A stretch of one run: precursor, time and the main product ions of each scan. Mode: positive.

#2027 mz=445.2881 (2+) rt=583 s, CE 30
69.071 6
73.029 15
80.055 12
87.045 16
89.061 100
91.592 10
102.068 15
124.081 8
133.086 77
149.117 9
155.100 9
177.112 34
283.175 7
359.026 7

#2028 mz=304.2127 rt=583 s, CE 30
69.071 30
111.117 100
112.121 8
199.169 6

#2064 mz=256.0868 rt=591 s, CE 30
128.950 100
130.979 49
131.974 26
144.240 20
145.966 43
146.962 45
156.010 31
163.075 38
163.977 46
174.021 95
177.919 23
186.992 38
189.008 24
206.025 22

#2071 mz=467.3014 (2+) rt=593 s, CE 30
73.029 9
80.055 12
87.045 12
89.061 100
91.592 8
102.068 7
107.071 5
124.081 9
131.071 5
133.086 72
149.117 9
155.099 7
177.113 22
221.139 9

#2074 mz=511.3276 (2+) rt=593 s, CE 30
73.029 13
80.055 8
87.045 14
89.061 100
91.593 33
102.068 10
124.081 13
133.086 76
177.113 22
196.816 7
291.926 7
744.951 9
800.922 8
1015.903 10

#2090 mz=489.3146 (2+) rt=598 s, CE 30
73.029 11
80.055 7
87.045 17
89.061 100
91.595 7
102.068 11
107.071 5
124.081 7
131.070 6
133.086 84
134.089 6
149.117 8
155.099 8
177.113 21

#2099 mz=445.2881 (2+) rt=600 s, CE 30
73.029 12
80.055 14
87.045 13
89.061 100
90.064 7
91.594 8
102.068 13
107.071 5
124.081 11
133.086 82
149.118 11
155.100 8
177.112 29
283.175 5

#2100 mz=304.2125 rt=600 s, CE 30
69.071 31
111.117 100
112.121 8
199.170 7

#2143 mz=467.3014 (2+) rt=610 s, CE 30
73.029 11
80.055 9
87.045 13
89.061 100
90.064 4
102.068 8
133.086 76
149.117 7
155.100 10
155.601 4
177.112 27
199.126 5
221.138 5
283.177 5

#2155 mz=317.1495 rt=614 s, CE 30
90.948 11
106.066 100
119.955 13
132.045 71
150.055 86
191.112 14
224.928 45
225.103 75
226.106 12
236.928 45
252.923 40
253.892 14
293.920 13
294.969 43

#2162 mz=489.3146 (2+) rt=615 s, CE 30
73.029 11
80.055 8
87.045 18
89.061 100
91.590 6
91.595 6
102.068 16
124.081 11
133.086 85
149.117 12
155.099 8
177.113 36
221.139 11
283.174 8

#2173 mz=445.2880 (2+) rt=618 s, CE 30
69.071 6
73.029 9
80.055 10
87.045 14
89.060 100
91.594 7
102.068 12
124.081 7
131.071 5
133.086 83
149.117 8
155.099 9
164.105 7
177.112 26

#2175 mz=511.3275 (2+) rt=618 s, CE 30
73.029 12
80.055 15
87.045 17
89.061 100
91.591 22
102.068 16
133.086 82
133.946 8
177.112 32
221.140 10
248.195 7
459.053 8
548.318 7
639.625 7

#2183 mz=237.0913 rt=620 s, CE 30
78.998 9
90.977 9
97.008 40
106.993 63
111.024 11
111.985 17
125.003 100
130.979 16
134.987 39
152.998 85
167.050 35
174.021 11
177.034 22
195.044 19

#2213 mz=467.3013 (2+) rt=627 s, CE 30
73.029 9
80.055 11
87.045 14
89.061 100
91.593 8
102.068 5
124.081 7
131.071 5
133.086 84
134.089 6
146.094 7
149.117 10
177.112 25
221.138 6

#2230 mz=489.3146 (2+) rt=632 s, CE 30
73.029 12
80.055 8
87.045 17
89.061 100
91.590 8
91.595 8
102.068 8
107.071 6
124.081 6
133.086 83
134.089 6
149.118 10
177.113 33
221.139 6

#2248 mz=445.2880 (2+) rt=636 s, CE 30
69.070 6
73.029 11
80.055 10
87.045 14
87.081 5
89.061 100
91.592 16
102.068 11
117.091 5
124.081 10
133.086 87
177.113 25
199.126 6
221.139 9

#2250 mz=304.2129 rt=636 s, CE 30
69.071 31
111.117 100
112.121 8
199.170 7

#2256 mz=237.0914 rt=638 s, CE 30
97.008 36
106.993 54
111.024 13
111.985 16
125.003 100
130.979 13
134.987 37
149.039 9
152.998 82
156.011 10
167.050 29
174.022 12
177.034 19
195.045 19

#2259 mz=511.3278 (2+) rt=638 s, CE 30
73.029 11
80.055 11
87.045 17
89.061 100
91.593 30
102.068 12
124.082 8
133.086 71
149.116 9
177.112 31
245.373 8
523.045 8
692.621 9
841.592 8

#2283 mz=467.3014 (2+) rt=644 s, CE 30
73.029 11
80.055 5
87.045 9
89.061 100
90.064 4
91.594 9
102.068 9
124.081 10
133.086 78
146.093 4
149.118 6
177.112 28
199.126 7
221.139 6

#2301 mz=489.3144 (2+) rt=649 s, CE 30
73.029 9
80.055 11
87.045 14
89.061 100
91.594 13
102.068 8
107.071 6
115.076 5
131.070 7
133.086 82
149.118 7
155.099 8
177.112 28
221.138 6

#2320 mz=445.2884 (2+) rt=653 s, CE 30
73.029 10
80.055 6
87.045 8
89.061 100
91.595 14
102.068 23
107.071 7
124.081 6
133.086 88
146.094 9
149.117 11
177.112 31
178.116 7
221.139 5

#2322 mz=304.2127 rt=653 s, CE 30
69.071 30
111.117 100
112.121 8
199.170 6

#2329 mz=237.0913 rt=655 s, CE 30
97.008 40
106.993 58
111.024 13
111.985 13
125.003 100
130.979 13
134.987 32
148.990 11
152.998 78
156.011 10
167.050 33
174.021 13
177.034 19
195.045 17

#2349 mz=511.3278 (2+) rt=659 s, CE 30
73.029 8
80.055 11
87.045 18
89.060 100
91.595 23
124.082 11
133.086 81
177.112 16
233.945 7
260.536 8
377.503 7
423.805 9
565.969 7
799.012 8

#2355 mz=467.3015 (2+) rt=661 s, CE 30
73.029 14
73.066 5
80.055 10
87.045 14
89.060 100
102.068 10
107.071 6
124.081 7
131.071 6
133.086 85
149.118 12
155.100 8
177.112 36
221.139 7

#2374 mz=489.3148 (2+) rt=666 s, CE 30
73.029 11
80.055 9
87.045 18
89.061 100
90.064 6
91.592 16
102.068 7
124.081 9
133.086 84
149.117 9
155.099 6
177.112 34
199.126 6
221.139 6

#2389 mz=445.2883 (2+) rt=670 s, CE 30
73.029 10
80.055 10
87.045 13
87.081 6
89.060 100
91.593 8
102.068 11
124.081 7
133.086 72
149.118 9
155.100 5
177.112 29
221.139 9
359.030 5

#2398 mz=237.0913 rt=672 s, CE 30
97.008 36
106.993 54
111.024 11
111.985 13
125.003 100
130.979 13
134.987 31
149.024 9
152.998 75
156.011 11
167.050 29
174.022 10
177.034 17
195.045 21

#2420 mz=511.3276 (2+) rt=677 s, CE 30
73.029 14
74.981 9
83.869 8
89.061 100
91.594 27
102.068 14
133.086 97
137.980 9
149.118 10
177.113 33
221.139 12
245.539 8
503.150 9
515.724 9

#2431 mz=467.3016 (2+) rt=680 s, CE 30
73.029 8
80.055 10
87.045 11
89.061 100
102.068 7
107.071 5
124.081 6
131.071 6
133.086 81
149.117 10
155.099 6
177.113 30
221.139 6
265.165 5

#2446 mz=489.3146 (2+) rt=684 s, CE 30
73.029 14
80.055 14
87.045 21
89.060 100
91.590 8
91.596 8
102.068 17
124.081 10
133.086 99
134.090 6
155.100 8
177.112 28
199.125 5
221.137 6

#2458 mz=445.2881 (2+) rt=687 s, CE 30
73.029 10
80.055 13
87.045 14
89.061 100
91.594 9
102.068 13
124.081 6
131.070 5
133.086 81
134.089 5
149.117 10
177.113 30
197.081 18
221.139 9

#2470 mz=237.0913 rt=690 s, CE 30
78.998 9
97.008 37
106.993 52
111.024 12
111.985 17
125.003 100
130.979 13
134.987 36
152.998 81
156.011 10
167.050 29
174.021 12
177.034 18
195.045 16

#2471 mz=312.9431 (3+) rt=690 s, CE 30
91.055 33
91.595 11
149.024 14
174.902 12
192.911 14
220.906 15
230.891 17
248.901 100
249.904 9
266.910 47
290.949 34
308.959 21
317.602 9
756.492 9

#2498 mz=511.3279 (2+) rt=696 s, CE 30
73.029 10
80.055 16
87.045 14
89.061 100
91.591 27
102.068 13
124.080 13
131.071 10
133.086 96
134.089 10
155.100 18
177.113 30
314.370 10
561.614 12

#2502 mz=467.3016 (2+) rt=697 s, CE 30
73.029 9
80.055 11
87.045 13
89.061 100
90.064 6
102.068 15
124.081 7
133.086 82
149.118 12
155.099 6
164.106 5
177.112 23
199.126 6
283.176 5

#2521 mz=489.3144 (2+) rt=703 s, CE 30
73.029 6
80.055 7
87.045 12
89.061 100
91.589 7
91.595 9
102.068 11
107.070 4
124.081 8
133.086 76
149.118 11
155.099 5
177.112 26
239.149 5

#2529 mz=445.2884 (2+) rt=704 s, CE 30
73.029 8
87.045 8
89.060 100
91.591 8
91.596 8
102.068 20
124.081 11
133.086 75
149.117 8
155.099 8
177.112 28
197.081 16
221.139 8
359.028 8

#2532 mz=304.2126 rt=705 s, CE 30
69.071 30
111.117 100
112.121 8
199.170 7

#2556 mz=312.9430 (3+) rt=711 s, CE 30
84.961 11
91.055 34
91.591 13
91.595 13
149.023 14
177.970 9
192.911 14
220.906 24
230.891 17
238.916 11
248.901 100
266.912 67
290.946 35
308.958 16

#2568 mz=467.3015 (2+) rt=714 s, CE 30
73.029 8
80.055 7
87.045 15
89.061 100
91.594 10
102.068 14
124.081 8
133.086 78
149.118 7
155.099 8
175.096 5
177.112 30
221.138 5
283.177 5

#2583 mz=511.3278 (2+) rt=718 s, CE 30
75.035 7
87.044 17
89.060 100
91.592 31
124.081 17
133.086 78
149.117 13
155.099 8
177.112 23
203.129 10
406.893 8
726.054 9
820.952 9
839.393 8

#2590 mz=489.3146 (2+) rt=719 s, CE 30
73.029 5
80.055 6
87.045 12
89.060 100
90.064 6
91.595 6
102.068 14
124.081 9
131.070 6
133.086 84
149.117 14
155.100 8
177.113 28
221.139 8

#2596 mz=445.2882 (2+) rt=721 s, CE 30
73.029 12
80.055 8
87.045 11
89.060 100
91.595 6
102.068 13
107.071 7
124.081 6
133.086 70
155.099 8
177.112 32
197.082 7
199.126 9
721.926 6

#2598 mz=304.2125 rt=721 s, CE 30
69.071 31
71.050 2
111.117 100
112.121 8
199.170 7

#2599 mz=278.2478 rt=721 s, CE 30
57.071 8
67.055 4
81.071 6
95.086 6
109.102 5
121.101 3
123.117 3
135.117 2
149.024 100
167.035 3
191.070 7
209.081 9
243.211 2
261.221 5

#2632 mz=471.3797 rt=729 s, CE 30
67.055 43
76.058 29
81.071 100
95.086 88
97.101 29
109.102 30
149.134 25
155.070 27
163.149 54
182.990 28
215.758 29
405.232 37

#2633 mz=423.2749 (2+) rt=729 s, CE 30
87.044 13
89.060 100
89.880 10
90.977 25
91.590 23
91.596 24
102.068 18
127.113 16
133.086 73
136.831 9
149.025 15
177.112 24
328.824 12

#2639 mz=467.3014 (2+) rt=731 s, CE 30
73.029 12
80.055 7
87.045 15
89.061 100
90.064 6
91.592 11
102.068 9
124.081 7
131.070 5
133.086 80
149.118 7
155.099 10
177.112 27
221.139 7

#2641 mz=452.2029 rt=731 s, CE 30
57.034 25
75.045 48
90.977 12
93.055 100
106.066 14
132.045 38
150.056 11
169.103 10
263.074 10
269.093 15
334.844 10
343.129 23
417.171 15
439.905 10

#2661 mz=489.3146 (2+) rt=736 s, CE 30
73.029 12
80.055 11
87.045 17
89.061 100
91.592 15
102.068 16
107.071 9
124.081 13
133.086 90
134.089 8
149.117 18
177.112 30
199.126 8
221.139 12

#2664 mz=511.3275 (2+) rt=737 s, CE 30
73.029 14
80.055 8
87.045 11
89.061 100
91.592 33
133.086 83
134.090 8
149.117 8
177.112 24
283.174 8
447.196 8
602.359 7
962.269 9
975.701 8

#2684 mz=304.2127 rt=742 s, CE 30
69.071 30
71.050 2
111.117 100
112.121 8
199.170 7

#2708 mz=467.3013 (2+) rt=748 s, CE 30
73.029 9
80.055 9
87.045 12
89.061 100
91.593 9
102.068 10
107.071 6
124.081 11
133.086 80
134.089 6
149.118 12
155.100 8
177.112 27
221.138 8

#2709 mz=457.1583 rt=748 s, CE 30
58.943 7
144.149 6
338.842 8
341.686 7
351.337 7
367.421 9
457.157 100

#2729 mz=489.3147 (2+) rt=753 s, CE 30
73.029 9
80.055 12
87.045 17
89.061 100
91.595 12
102.068 15
124.082 10
133.086 83
149.118 12
155.100 7
177.112 32
221.139 8
417.219 14
473.279 8

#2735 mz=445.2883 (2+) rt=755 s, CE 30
69.071 5
73.029 11
80.055 16
87.045 14
89.061 100
91.592 12
102.068 15
107.071 8
133.086 83
149.117 11
155.099 16
177.112 35
283.176 7
800.849 6

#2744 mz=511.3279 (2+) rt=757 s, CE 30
87.045 16
89.060 100
91.594 32
94.011 8
102.068 14
133.086 95
137.798 9
177.113 28
272.673 10
283.178 10
357.116 8
748.215 8
925.431 9
1013.859 11

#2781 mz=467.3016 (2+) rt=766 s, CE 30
73.029 11
80.056 10
87.045 13
89.061 100
91.596 5
102.068 11
107.071 5
124.081 11
131.071 6
133.086 91
149.117 10
155.099 11
177.112 30
283.176 6

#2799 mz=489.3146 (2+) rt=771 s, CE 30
73.029 11
80.055 6
87.045 14
89.061 100
91.595 8
102.068 10
107.071 5
124.081 8
131.071 6
133.086 82
134.090 6
149.117 13
177.112 29
283.175 6

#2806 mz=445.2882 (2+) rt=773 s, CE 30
73.029 8
80.055 15
87.045 10
89.060 100
91.590 7
91.595 9
102.068 9
124.081 8
133.086 94
134.089 6
149.118 12
177.112 29
221.138 7
359.028 7

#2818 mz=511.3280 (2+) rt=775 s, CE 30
73.029 10
73.066 9
80.055 12
87.045 12
89.060 100
91.591 17
102.068 15
107.071 13
124.081 8
133.086 71
134.091 8
177.112 35
634.877 9
967.283 9

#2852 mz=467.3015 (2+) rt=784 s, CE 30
73.029 9
80.055 8
87.045 13
89.061 100
91.592 11
102.068 14
131.071 5
133.086 91
134.090 6
149.117 7
155.100 6
177.113 33
199.125 6
221.138 6

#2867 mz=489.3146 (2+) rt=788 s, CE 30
73.029 10
80.055 7
87.045 20
89.061 100
91.592 16
102.068 15
124.081 8
131.071 6
133.086 86
149.118 7
155.100 14
177.113 29
199.127 9
221.140 13

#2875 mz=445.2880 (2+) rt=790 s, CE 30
73.029 9
80.055 14
87.045 9
87.081 6
89.061 100
91.593 11
102.068 18
107.071 5
124.081 12
133.086 80
149.117 9
177.113 32
221.139 5
359.031 7

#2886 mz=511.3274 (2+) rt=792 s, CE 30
87.045 14
89.060 100
91.591 20
91.597 15
102.068 10
124.081 13
132.075 9
133.086 87
149.118 10
155.100 9
177.113 36
180.674 9
541.026 9
645.365 9

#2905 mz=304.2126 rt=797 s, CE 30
69.071 30
71.050 2
111.117 100
112.121 8
199.170 7

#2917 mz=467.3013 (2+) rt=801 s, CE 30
73.029 9
80.055 8
87.045 11
89.061 100
91.595 6
102.068 10
107.071 6
124.081 13
133.086 81
149.117 13
155.099 8
177.113 28
199.125 9
221.139 7

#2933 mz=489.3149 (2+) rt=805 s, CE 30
73.029 10
80.055 10
87.045 15
89.061 100
91.593 7
102.068 11
124.081 8
131.070 4
133.086 84
134.089 7
149.118 7
164.105 4
177.113 29
221.139 6

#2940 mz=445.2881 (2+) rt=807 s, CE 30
73.029 9
80.055 11
87.045 8
89.061 100
91.590 5
91.595 8
102.068 11
107.071 6
124.081 8
133.086 84
149.118 11
177.112 34
221.137 6
359.028 6

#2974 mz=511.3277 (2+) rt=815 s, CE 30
87.045 13
89.061 99
90.064 9
91.590 15
91.596 15
124.081 9
133.086 100
177.112 30
234.831 9
292.082 10
327.200 10
650.526 9
785.092 9
812.750 9

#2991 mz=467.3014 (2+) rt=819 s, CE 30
73.029 10
80.055 13
87.045 15
89.061 100
91.593 11
102.068 10
107.071 5
124.081 9
131.071 6
133.086 83
134.090 5
149.118 9
155.099 8
177.112 24

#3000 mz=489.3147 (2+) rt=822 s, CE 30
73.029 10
80.055 7
87.045 18
89.061 100
90.064 7
91.594 15
102.068 17
124.081 9
133.086 74
149.118 9
155.100 8
177.113 35
199.125 6
221.642 6

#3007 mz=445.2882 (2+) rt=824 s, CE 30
73.029 13
80.055 15
87.045 10
89.061 100
90.064 6
91.590 9
91.596 9
102.068 14
124.081 8
133.086 74
134.090 6
149.118 6
155.099 9
177.113 22

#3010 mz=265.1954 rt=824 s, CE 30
59.050 10
78.998 14
84.960 26
87.045 11
90.977 16
97.008 100
127.073 74
139.056 39
139.073 77
163.028 17
181.102 12
205.075 10
222.961 11
225.103 9

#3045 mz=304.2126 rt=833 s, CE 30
69.071 31
111.117 100
112.121 8
199.170 7

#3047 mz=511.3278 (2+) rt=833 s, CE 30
73.029 7
80.055 9
87.045 27
89.061 100
91.593 33
102.068 16
120.127 7
131.071 7
133.086 84
134.090 9
149.117 12
155.099 8
174.962 8
177.113 27

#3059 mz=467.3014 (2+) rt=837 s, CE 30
73.029 9
80.055 10
87.045 14
89.061 100
91.594 9
102.068 11
107.071 5
124.081 12
133.086 89
149.118 7
155.100 7
164.105 6
177.112 27
221.138 9

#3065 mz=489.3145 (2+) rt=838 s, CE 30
73.029 9
80.055 9
87.045 19
89.061 100
91.593 17
102.068 6
124.081 7
133.086 79
149.117 8
155.100 7
177.112 30
621.467 5
849.534 4
894.285 4

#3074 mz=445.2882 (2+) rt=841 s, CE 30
73.029 9
80.055 12
87.045 12
89.061 100
91.591 9
102.068 10
107.071 9
124.081 10
133.086 89
134.090 7
149.118 12
155.099 8
177.113 27
587.456 5

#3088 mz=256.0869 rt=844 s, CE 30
128.950 99
130.979 60
131.974 37
145.966 27
146.961 52
148.977 20
148.989 20
156.010 49
157.433 21
163.976 63
174.021 100
183.101 20
191.036 34
191.561 20

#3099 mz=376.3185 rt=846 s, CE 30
69.942 11
89.062 10
278.334 12
376.319 100

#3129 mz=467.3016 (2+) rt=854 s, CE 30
73.029 9
80.055 8
87.045 15
89.061 100
91.591 8
102.068 13
124.081 7
131.071 5
133.086 86
134.090 5
149.118 7
155.099 7
177.113 31
221.139 6

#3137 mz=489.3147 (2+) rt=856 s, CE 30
73.029 11
80.055 9
87.045 15
89.061 100
91.594 12
102.068 15
107.071 5
124.081 8
133.086 74
149.118 11
177.112 24
199.125 6
221.139 8
852.587 6

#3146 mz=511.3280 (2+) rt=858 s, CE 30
73.029 10
80.055 11
87.045 25
89.061 100
91.593 37
102.068 10
124.081 10
131.071 11
133.086 91
149.118 15
177.113 23
184.074 13
374.096 11
424.746 10

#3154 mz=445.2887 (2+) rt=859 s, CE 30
73.029 10
80.055 10
87.045 12
89.061 100
91.591 14
124.081 7
133.086 79
134.089 10
149.118 16
155.100 6
177.112 33
199.125 7
221.139 6
359.028 6

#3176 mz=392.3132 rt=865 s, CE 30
57.071 10
71.086 16
149.024 100
150.027 22
167.034 9
191.071 6
209.081 10
210.085 3
262.178 11

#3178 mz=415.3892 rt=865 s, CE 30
53.352 49
70.361 50
90.977 59
91.594 100
111.515 66
151.566 56
163.604 52
206.970 55
314.633 74
314.670 70

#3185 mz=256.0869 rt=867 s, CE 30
128.950 83
128.987 22
130.979 37
131.974 22
145.966 20
146.962 43
148.989 32
156.010 36
163.076 22
163.977 39
174.021 100
191.037 23
197.117 19
231.367 19

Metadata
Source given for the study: Reticulitermes speratus
Instrument: Q Exactive
This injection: isolate: SQMC_MT552; tissue: Secondary queen midgut content; sex: female; organism: Reticulitermes speratus
